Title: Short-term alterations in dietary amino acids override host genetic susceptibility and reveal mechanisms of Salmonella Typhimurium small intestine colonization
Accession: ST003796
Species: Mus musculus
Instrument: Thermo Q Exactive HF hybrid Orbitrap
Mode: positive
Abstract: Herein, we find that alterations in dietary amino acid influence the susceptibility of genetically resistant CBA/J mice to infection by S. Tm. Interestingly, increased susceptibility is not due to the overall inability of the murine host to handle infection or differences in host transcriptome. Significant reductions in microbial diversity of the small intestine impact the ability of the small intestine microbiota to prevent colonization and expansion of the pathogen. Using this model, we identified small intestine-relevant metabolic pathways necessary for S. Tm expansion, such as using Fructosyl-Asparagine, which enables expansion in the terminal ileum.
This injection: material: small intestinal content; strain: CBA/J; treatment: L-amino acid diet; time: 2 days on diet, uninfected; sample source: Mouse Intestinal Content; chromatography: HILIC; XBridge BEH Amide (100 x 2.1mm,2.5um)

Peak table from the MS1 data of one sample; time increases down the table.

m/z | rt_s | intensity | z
115.0044 | 623 | 6.2e5 | 1
314.9532 | 623 | 4.5e5 | 1
94.0453 | 623 | 2.3e6 | -
309.9743 | 623 | 9.9e5 | -
296.9427 | 623 | 8.0e5 | -
424.9554 | 623 | 8.0e5 | -
132.0142 | 623 | 7.5e5 | 1
200.9731 | 623 | 6.0e5 | -
382.9280 | 623 | 5.1e5 | -
337.9692 | 623 | 3.8e6 | 1
355.9797 | 623 | 1.2e6 | 1
84.0118 | 623 | 4.6e5 | -
378.9957 | 624 | 1.2e6 | 1
192.0618 | 624 | 1.0e6 | -
83.5363 | 624 | 6.6e5 | -
130.0169 | 624 | 1.5e6 | -
170.0467 | 624 | 7.1e5 | -
94.0453 | 625 | 1.9e6 | -
202.9970 | 625 | 8.3e5 | -
123.0403 | 625 | 2.9e6 | -
83.0381 | 625 | 4.4e5 | -
109.0246 | 625 | 6.6e5 | -
298.1873 | 625 | 4.7e5 | 1
74.0964 | 626 | 3.1e6 | -
684.2554 | 626 | 2.5e6 | 1
118.0862 | 626 | 7.3e5 | -
689.1980 | 626 | 7.2e5 | 1
245.1734 | 627 | 6.2e5 | -
82.0143 | 628 | 1.3e6 | -
276.9645 | 629 | 6.9e5 | 1
429.1023 | 629 | 7.0e5 | 1
153.0394 | 629 | 4.9e5 | -
244.0237 | 630 | 1.1e6 | 1
204.9950 | 630 | 1.2e6 | -
161.9706 | 630 | 1.1e6 | 1
179.9812 | 630 | 5.5e5 | 1
275.9508 | 630 | 4.6e5 | -
316.9774 | 630 | 2.8e6 | 1
221.0078 | 630 | 1.3e6 | -
203.9980 | 630 | 1.1e6 | -
